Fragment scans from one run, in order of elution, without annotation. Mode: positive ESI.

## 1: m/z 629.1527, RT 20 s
Strong [>25%]: 337.0608
Weak [<25%]: 204.0228; 279.0491; 315.0772; 316.0908; 335.0417; 338.0597; 339.0648; 353.0294; 629.1540

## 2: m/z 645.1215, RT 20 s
Strong [>25%]: 353.0323
Weak [<25%]: 149.9897; 235.0970; 257.0709; 293.1068; 295.0292; 315.0776; 331.0512; 354.0411; 356.0424; 360.0571; 371.0363; 372.0461; 450.9958; 478.9909; 487.0132; 611.0107; 645.1159

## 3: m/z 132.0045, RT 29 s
Strong [>25%]: 86.0966
Weak [<25%]: 88.0371; 104.0059; 104.1027; 124.1531

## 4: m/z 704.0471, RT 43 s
Strong [>25%]: 644.0119
Weak [<25%]: 210.0502; 416.1187; 505.0031; 527.8741; 543.8261; 551.1625; 570.9609; 633.9880; 644.7440; 645.0327; 646.0150; 685.9755

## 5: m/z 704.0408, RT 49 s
Strong [>25%]: 644.0066; 645.0157
Weak [<25%]: 80.9418; 373.0383; 388.9356; 450.8342; 460.8277; 484.8559; 518.7610; 543.8702; 552.7200; 562.2167; 607.6808; 610.7881; 617.0694; 640.7447; 654.8552; 689.1450

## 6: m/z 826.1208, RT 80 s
Strong [>25%]: 188.0688; 189.0728; 205.0966; 622.0255; 623.0260
Weak [<25%]: 164.0333; 249.0479; 263.9130; 499.0528; 595.8766; 621.9666; 624.0291; 644.0115; 675.0124; 681.7188; 704.8235; 707.9937; 783.6489

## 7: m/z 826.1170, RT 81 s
Strong [>25%]: 622.0247; 623.0425
Weak [<25%]: 135.0022; 144.0833; 175.0300; 188.0702; 189.0690; 205.0984; 206.0864; 354.9418; 411.9898; 464.8978; 536.9151; 575.7995; 619.2018; 698.9269; 739.8982; 802.9385

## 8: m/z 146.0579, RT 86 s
Strong [>25%]: 118.0670; 146.0605
Weak [<25%]: 143.0222

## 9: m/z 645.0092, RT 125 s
Strong [>25%]: 423.9828; 436.7659; 459.9965; 470.7768; 492.8300; 492.8961; 550.9409; 557.9713; 641.4884

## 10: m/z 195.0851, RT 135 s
Strong [>25%]: 138.0652; 195.0857
Weak [<25%]: 99.9859; 110.0731; 135.0448; 154.0643

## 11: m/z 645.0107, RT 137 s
Strong [>25%]: 292.7799; 382.8901; 393.8447; 399.1628; 408.8452; 433.7901; 451.8679; 463.1080; 478.7587; 536.7178; 550.1406; 550.2811; 555.8538; 582.7679; 587.8752

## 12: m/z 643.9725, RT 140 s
Strong [>25%]: 189.0691; 250.9220; 339.1659; 408.8554; 450.7514; 467.0381; 497.7314; 504.8500; 522.7639; 525.9803; 598.9384; 600.9301; 641.0082; 641.1693

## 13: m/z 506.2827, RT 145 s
Strong [>25%]: 159.0906; 506.2850
Weak [<25%]: 82.9475; 102.0563; 173.0946; 190.9224; 201.1465; 239.1156; 288.2038; 318.6944; 325.1386; 401.2240; 430.2850; 450.2357; 459.2489; 463.5223; 488.2478; 489.3165

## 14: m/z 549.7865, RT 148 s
Strong [>25%]: 314.9924; 549.7890
Weak [<25%]: 141.0614; 144.0794; 159.0909; 169.0781; 171.0102; 176.1176; 246.8743; 290.0065; 340.1317; 404.8740; 408.9381; 409.9678; 470.2286; 491.0818; 524.9291; 540.9953

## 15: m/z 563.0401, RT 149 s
Strong [>25%]: 293.0148; 294.0123
Weak [<25%]: 298.1486; 304.0030; 311.0282; 314.9966; 341.0201; 402.9506; 414.8676; 435.9041; 479.9699; 480.8313; 500.3016; 510.0200; 524.9258; 546.8945

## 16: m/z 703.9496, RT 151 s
Strong [>25%]: 644.0106
Weak [<25%]: 80.9478; 126.0554; 129.1012; 163.0441; 167.0364; 204.0911; 205.0868; 210.0836; 232.0797; 274.0860; 275.1024; 353.2092; 366.0056; 379.2707; 460.8835; 572.7573; 645.0115

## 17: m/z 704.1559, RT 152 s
Strong [>25%]: 644.0116
Weak [<25%]: 186.0761; 197.0494; 198.0462; 205.0905; 232.0819; 254.1479; 274.0884; 294.0701; 296.1913; 374.9462; 396.2314; 424.1619; 433.0989; 466.8561; 468.2467; 492.7920; 645.0164

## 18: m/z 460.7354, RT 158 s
Strong [>25%]: 263.1401; 320.6635
Weak [<25%]: 224.8877; 254.1618; 264.1376; 270.9463; 278.8848; 287.1338; 318.1453; 318.9296; 323.8535; 324.8938; 350.1694; 364.1950; 369.1844; 382.8356; 387.1992; 394.7051

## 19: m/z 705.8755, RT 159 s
Strong [>25%]: 644.0168
Weak [<25%]: 138.0580; 173.1253; 250.9209; 278.1119; 317.2229; 393.1839; 406.8841; 428.2344; 525.5712; 588.3491; 607.6657; 608.7508; 633.7249; 643.9409; 645.0125; 654.8478; 695.3842

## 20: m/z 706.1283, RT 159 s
Strong [>25%]: 644.0021; 645.0122
Weak [<25%]: 157.0953; 226.1023; 284.0118; 317.1214; 327.2027; 455.7579; 530.7128; 567.0043; 567.9991; 579.6184; 600.8838; 622.0164; 639.2930; 643.9264; 646.0137; 674.3898

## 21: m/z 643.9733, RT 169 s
Strong [>25%]: 82.9458; 170.0868; 271.1075; 312.7792; 381.9663; 426.8771; 431.1659; 467.0797; 483.0420; 512.8516; 521.1457; 540.7138; 559.7999; 559.8961; 562.5095; 598.8605; 604.2739; 604.7651

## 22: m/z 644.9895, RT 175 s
Strong [>25%]: 135.0014; 158.9617; 185.1278; 230.9333; 270.0959; 366.8792; 401.9625; 448.8006; 454.8605; 478.7664; 525.8711; 544.8068; 553.8415; 556.9615; 562.7660; 569.2687; 580.7358; 604.9656

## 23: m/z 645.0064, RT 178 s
Strong [>25%]: 316.9167; 391.7631; 410.8499; 468.4836; 493.0172; 496.1088; 498.8686; 524.9984; 536.8738; 544.8739; 550.8633; 554.4012; 582.9216; 590.3370; 620.7258; 622.0307; 642.3024; 645.0117

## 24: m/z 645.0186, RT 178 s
Strong [>25%]: 149.0170; 298.9099; 375.9963; 391.9139; 431.9713; 444.9904; 584.9553; 636.7175; 645.0125
Weak [<25%]: 338.9230; 400.9714; 452.0089; 464.8917; 470.9384; 528.7828; 548.9699; 563.8517; 641.4324

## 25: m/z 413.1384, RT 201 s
Strong [>25%]: 142.9377
Weak [<25%]: 80.9477; 173.1308; 175.1458; 185.0983; 185.1332; 238.1548; 239.0509; 254.2024; 270.8463; 307.0976; 312.1512; 321.2521; 331.1836; 373.8345; 380.8915; 411.1701; 413.1352

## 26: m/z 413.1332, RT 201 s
Strong [>25%]: 142.9389
Weak [<25%]: 143.9368; 144.9407; 159.0266; 160.9474; 161.1318; 227.1799; 254.2078; 272.2129; 292.9077; 298.9716; 327.0509; 329.0923; 339.2691; 371.1934; 388.2593; 406.9684

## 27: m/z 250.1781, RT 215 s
Strong [>25%]: 250.1744
Weak [<25%]: 125.0548; 130.9989; 182.1280; 189.0468; 220.9479; 229.9940

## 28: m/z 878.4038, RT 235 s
Strong [>25%]: 308.1259
Weak [<25%]: 129.1002; 234.8300; 305.1594; 308.0683; 309.1243; 310.1474; 326.1347; 327.1398; 328.1314; 337.2363; 413.2239; 593.2691; 594.2793; 636.8981; 703.3608; 731.8600; 812.9177

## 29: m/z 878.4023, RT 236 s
Strong [>25%]: 308.1268
Weak [<25%]: 219.1465; 271.9774; 276.9846; 309.1212; 310.1311; 320.1201; 326.1473; 379.1257; 520.8252; 593.2580; 628.8515; 663.8646; 687.3633; 783.9981; 791.1063; 816.8957; 833.5167

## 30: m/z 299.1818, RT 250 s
Strong [>25%]: 299.1818
Weak [<25%]: 165.1276; 194.0944; 253.1791; 256.9213; 282.2856; 288.0141; 294.9724

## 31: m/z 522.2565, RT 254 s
Strong [>25%]: 385.2722; 481.2449; 522.2556
Weak [<25%]: 108.9414; 117.0692; 160.0595; 164.0028; 307.9843; 343.1862; 401.2747; 461.2135; 463.2474; 464.2213; 482.2397; 497.2473; 508.2847; 512.7420; 520.2942

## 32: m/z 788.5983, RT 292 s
Strong [>25%]: 184.0730
Weak [<25%]: 125.0006; 184.8801; 185.0802; 186.0779; 218.9156; 337.2760; 531.4401; 535.1449; 536.3445; 550.3083; 556.5471; 673.4381; 693.2488; 783.3897; 785.4958; 786.6025; 786.6679

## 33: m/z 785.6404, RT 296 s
Strong [>25%]: 184.0723
Weak [<25%]: 185.0771; 191.0791; 195.0844; 216.0162; 345.1468; 358.8810; 359.2539; 404.8611; 474.0924; 489.3428; 598.2213; 615.1425; 620.0063; 622.3069; 623.2096; 783.5470; 785.6484

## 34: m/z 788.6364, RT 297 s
Strong [>25%]: 184.0723
Weak [<25%]: 185.0788; 250.1456; 462.1081; 477.1178; 516.7911; 527.3832; 566.8200; 623.0823; 669.5844; 672.4507; 691.4696; 691.8208; 724.7006; 729.8582; 785.3668; 785.6556; 786.6083

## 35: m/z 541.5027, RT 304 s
Strong [>25%]: 541.4971
Weak [<25%]: 175.9484; 200.9619; 251.1004; 257.2616; 282.2754; 325.1010; 335.2114; 350.2042; 370.2798; 408.8150; 447.2436; 477.2273; 505.2868; 507.2944; 521.4282; 538.1984; 538.5229

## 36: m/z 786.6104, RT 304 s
Strong [>25%]: 184.0729
Weak [<25%]: 138.9124; 185.0768; 299.1384; 346.0105; 418.7202; 482.7283; 505.6951; 521.3604; 531.3658; 575.2045; 635.3641; 703.6970; 751.3455; 769.4345; 770.5580; 773.0121; 782.6297

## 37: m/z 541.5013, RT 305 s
Strong [>25%]: 541.4973
Weak [<25%]: 187.8851; 229.0386; 243.9191; 244.2124; 284.2992; 287.1606; 289.2148; 290.2206; 311.2927; 335.1591; 353.8001; 371.1843; 409.1837; 523.1983; 523.4255; 523.4962; 538.5363

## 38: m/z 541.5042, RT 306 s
Strong [>25%]: 541.5001
Weak [<25%]: 239.0885; 246.9941; 248.9277; 315.9749; 333.1675; 347.3005; 351.8249; 392.3638; 395.3247; 445.2607; 465.1293; 485.1128; 486.1180; 488.1430; 488.4100; 500.3473; 519.3608

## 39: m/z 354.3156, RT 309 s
Strong [>25%]: 313.2885; 331.3017; 354.3157
Weak [<25%]: 75.0274; 95.0189; 99.0624; 101.0398; 111.0606; 113.0752; 119.9877; 130.0718; 131.0877; 181.1990; 232.2188; 240.2320; 314.2891; 338.3405; 347.8093

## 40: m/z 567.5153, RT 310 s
Strong [>25%]: 282.2780; 565.5671; 567.5209
Weak [<25%]: 107.0447; 161.0580; 225.1359; 281.2999; 281.8867; 283.2827; 299.3091; 310.3206; 329.1584; 369.8026; 523.4133; 542.2913; 549.5184; 550.5076; 565.3452

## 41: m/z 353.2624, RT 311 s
Strong [>25%]: 313.2910; 331.3019; 353.2661
Weak [<25%]: 95.0185; 97.0991; 99.0640; 101.0424; 121.0664; 169.1573; 170.9951; 195.2067; 273.8762; 295.2749; 311.1595; 329.1627; 332.3061; 333.3262; 336.2946

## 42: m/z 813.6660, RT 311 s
Strong [>25%]: 184.0724
Weak [<25%]: 261.1412; 310.8424; 353.2745; 369.2789; 378.7820; 427.1139; 480.1542; 500.1037; 531.3583; 581.3790; 592.0202; 624.7797; 628.4962; 699.3773; 810.5948; 811.6671; 813.6712

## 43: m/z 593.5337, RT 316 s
Strong [>25%]: 593.5345
Weak [<25%]: 141.0700; 161.1336; 220.0534; 223.1690; 249.2608; 261.2192; 312.2680; 345.2384; 371.3017; 377.1937; 405.2062; 463.3248; 557.3970; 557.4855; 575.5150; 576.5312; 591.4345

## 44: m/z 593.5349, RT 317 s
Strong [>25%]: 575.5172; 593.5319
Weak [<25%]: 137.0946; 245.2220; 246.2340; 263.1981; 270.9129; 323.2374; 340.1374; 385.3177; 535.3975; 556.3644; 558.0242; 558.1476; 559.3993; 577.5359; 591.4347; 591.7969

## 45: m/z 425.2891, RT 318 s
Strong [>25%]: 425.2882
Weak [<25%]: 142.9782; 144.9265; 179.0989; 188.9377; 209.1455; 247.2476; 265.1831; 265.2424; 269.2276; 305.2514; 326.7971; 355.2018; 359.3442; 362.3071; 387.3178; 391.3466; 423.4294

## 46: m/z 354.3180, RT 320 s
Strong [>25%]: 331.3036; 354.3175
Weak [<25%]: 75.0256; 77.0067; 95.0155; 99.0637; 107.0515; 125.1325; 131.0899; 141.1085; 283.2423; 313.2907; 314.2933; 332.3051; 333.2960; 334.3119; 335.2973; 349.3111

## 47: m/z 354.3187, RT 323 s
Strong [>25%]: 313.2960; 331.3026
Weak [<25%]: 99.0607; 113.0775; 115.0572; 127.1508; 143.8370; 149.1010; 149.1307; 156.1223; 209.1672; 295.2911; 314.2902; 332.3096; 333.3089; 337.3083; 349.3118; 351.3248

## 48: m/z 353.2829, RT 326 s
Strong [>25%]: 77.0065; 80.0197; 99.0601; 190.0118; 331.2952; 351.2656; 351.3257
Weak [<25%]: 75.0269; 95.0157; 147.0898; 177.0054; 239.0814; 295.2726; 313.2277; 313.2824; 314.2952; 325.0994; 335.2943

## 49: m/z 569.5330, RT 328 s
Strong [>25%]: 569.5332
Weak [<25%]: 264.2332; 282.2799; 310.3292; 311.3079; 317.2411; 323.2548; 328.3442; 350.1554; 391.3133; 446.1273; 535.3375; 549.4475; 551.5157; 552.5203; 567.3689; 567.4149; 567.5794

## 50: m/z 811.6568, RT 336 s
Strong [>25%]: 184.0714
Weak [<25%]: 97.0240; 125.0007; 146.9809; 185.0746; 237.1244; 349.0009; 415.1374; 515.3102; 521.3355; 576.2534; 607.3818; 609.4127; 625.5334; 668.3871; 808.5957; 808.9879; 809.5743

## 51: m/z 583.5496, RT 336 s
Strong [>25%]: 583.5499
Weak [<25%]: 125.0975; 162.9026; 185.8851; 197.2278; 235.2357; 295.1026; 299.1311; 336.2515; 361.2248; 381.3010; 447.3387; 507.2852; 529.4307; 565.5510; 566.5972; 567.3987; 581.4440

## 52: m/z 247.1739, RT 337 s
Strong [>25%]: 124.0859
Weak [<25%]: 117.9587; 124.0525; 125.0925; 165.1156; 176.1231; 206.1400; 212.1460

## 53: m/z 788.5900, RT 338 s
Strong [>25%]: 184.0721
Weak [<25%]: 90.9784; 185.0753; 239.1015; 285.8105; 292.0435; 363.8189; 427.3085; 535.4846; 572.0372; 616.4431; 655.3632; 700.4304; 742.2711; 769.2513; 785.6589; 786.6002; 787.0379

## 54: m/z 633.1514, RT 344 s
Strong [>25%]: 633.1504
Weak [<25%]: 169.0321; 225.0598; 297.0827; 299.0725; 301.0559; 356.0816; 357.0631; 371.0953; 373.0959; 374.1089; 375.0957; 429.1065; 446.1272; 447.1233; 581.1589; 631.2453; 631.4465

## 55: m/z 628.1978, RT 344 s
Strong [>25%]: 223.0657; 224.0633; 266.9956; 281.0471; 299.0644; 355.0690; 356.0643; 371.0987; 372.1058; 374.0975
Weak [<25%]: 225.0388; 285.0087; 297.0752; 341.0166; 357.0622; 359.0302; 373.0818; 429.0843

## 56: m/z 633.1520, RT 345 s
Strong [>25%]: 633.1512
Weak [<25%]: 123.0520; 223.0646; 300.0774; 313.0884; 329.2129; 339.1898; 343.1091; 355.0664; 357.0701; 371.0920; 373.0445; 373.0943; 376.1850; 445.1217; 615.4684; 630.2431; 631.4497

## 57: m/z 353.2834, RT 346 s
Strong [>25%]: 95.0131; 109.0998; 129.0917; 131.0842; 191.9379; 217.1959; 221.2202; 278.9720; 284.9998; 308.9010; 323.0977; 330.2375; 331.2980; 332.3228; 336.2401; 349.3111; 351.2099

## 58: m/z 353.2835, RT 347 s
Strong [>25%]: 353.2794
Weak [<25%]: 124.1214; 269.0742; 281.1354; 295.3018; 296.2868; 303.3028; 309.1307; 313.3285; 323.1029; 331.3007; 332.3018; 351.1361; 351.2515

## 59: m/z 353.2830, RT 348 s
Strong [>25%]: 353.2796
Weak [<25%]: 75.0261; 77.0082; 128.8723; 132.0674; 147.0820; 181.0812; 191.1807; 194.1039; 207.1483; 247.2085; 295.2858; 310.3122; 313.2884; 331.2359; 331.2991; 337.3571; 351.2036

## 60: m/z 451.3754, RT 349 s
Strong [>25%]: 451.3745
Weak [<25%]: 127.1086; 184.1385; 195.1144; 221.0911; 229.1950; 238.1125; 265.2502; 284.8109; 321.1621; 351.2024; 385.3141; 405.3706; 413.2945; 417.3651; 419.7925; 443.4664; 449.3551

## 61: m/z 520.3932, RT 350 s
Strong [>25%]: 239.1622
Weak [<25%]: 111.1172; 119.0890; 123.0385; 168.0356; 225.1871; 237.1494; 240.1620; 293.2497; 323.0825; 355.1809; 403.2087; 446.3966; 469.3989; 476.2976; 517.3777; 518.2112; 518.3964

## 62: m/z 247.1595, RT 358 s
Strong [>25%]: 124.0855
Weak [<25%]: 165.1135; 186.9587; 189.1129; 194.8809; 206.1188; 206.1419; 230.1402; 235.8980; 239.1098

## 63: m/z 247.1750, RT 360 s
Strong [>25%]: 124.0863
Weak [<25%]: 80.9483; 125.0935; 148.0853; 148.9854; 165.1113; 190.1283; 203.1556; 222.8765

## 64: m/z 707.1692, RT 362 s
Strong [>25%]: 707.1685
Weak [<25%]: 224.0646; 251.0934; 289.9538; 336.0108; 342.7803; 355.0709; 357.0634; 367.7540; 371.1090; 447.1087; 495.2801; 523.3560; 560.5139; 619.4809; 661.3514; 676.4747; 704.4816

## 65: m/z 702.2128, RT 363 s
Strong [>25%]: 149.0273; 207.0356; 281.0505; 285.0086; 297.0833; 342.7752; 355.0712; 356.0653; 360.0302; 371.1022; 372.1066; 373.0697; 373.0979; 447.1131
Weak [<25%]: 190.8929; 225.0700; 448.0950; 563.4777

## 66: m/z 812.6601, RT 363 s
Strong [>25%]: 184.0723
Weak [<25%]: 185.0738; 186.0821; 270.8448; 299.0646; 559.4175; 560.5400; 578.5257; 605.4474; 630.2432; 642.4729; 644.8461; 751.5367; 752.5166; 778.3214; 809.5822; 810.6031; 810.6973

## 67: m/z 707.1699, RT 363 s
Strong [>25%]: 707.1692
Weak [<25%]: 184.8877; 223.0546; 262.8731; 299.0613; 357.0621; 372.0978; 373.1135; 374.0905; 447.1198; 522.1465; 537.4326; 593.3845; 645.0157; 648.5780; 693.5108; 703.4337; 704.2075

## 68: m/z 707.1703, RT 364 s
Strong [>25%]: 707.1685
Weak [<25%]: 224.0674; 281.0582; 284.0646; 300.0642; 316.8218; 356.0710; 358.0735; 359.0251; 360.0226; 371.0477; 372.0999; 373.0975; 427.7224; 429.0858; 431.0906; 535.3350; 644.4366

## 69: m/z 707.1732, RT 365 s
Strong [>25%]: 707.1687
Weak [<25%]: 165.9301; 198.8590; 251.1611; 343.0141; 385.0587; 397.7383; 407.2363; 419.7463; 429.0901; 432.3422; 443.2993; 545.3582; 547.0168; 551.3222; 557.3243; 559.5281; 661.4412

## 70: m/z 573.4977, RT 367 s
Strong [>25%]: 573.4958
Weak [<25%]: 81.0297; 115.1094; 167.1817; 187.9991; 244.9854; 271.0504; 336.7746; 343.0056; 344.7710; 345.1102; 347.2458; 358.7616; 400.7404; 457.1519; 484.7747; 509.6054; 571.5828

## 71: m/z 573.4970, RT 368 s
Strong [>25%]: 573.4948
Weak [<25%]: 132.0852; 140.0552; 186.9928; 216.9291; 218.0934; 224.2108; 275.9237; 303.2141; 331.1343; 343.2324; 369.1390; 390.7406; 445.3751; 536.9492; 539.3955; 570.6109; 571.2286

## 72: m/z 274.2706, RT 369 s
Strong [>25%]: 274.2715
Weak [<25%]: 107.0894; 138.1306; 158.9706; 218.8681; 251.9113; 255.2472; 256.2610; 257.2621

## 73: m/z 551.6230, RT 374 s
Strong [>25%]: 551.6309
Weak [<25%]: 139.1135; 207.1074; 208.1082; 208.8912; 216.9243; 220.9314; 227.9199; 230.8772; 242.8487; 280.9338; 286.3088; 298.3443; 308.9181; 326.7742; 382.2180; 425.3039; 466.8870

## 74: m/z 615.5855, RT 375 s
Strong [>25%]: 615.5880
Weak [<25%]: 82.9476; 217.0786; 226.9532; 254.9819; 300.8185; 341.9893; 342.7723; 375.1873; 404.6923; 441.2771; 445.7769; 466.6785; 497.3680; 559.5093; 560.1531; 580.2297; 611.9349

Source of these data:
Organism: Homo sapiens
MS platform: maXis
Title: DrugMetabolism
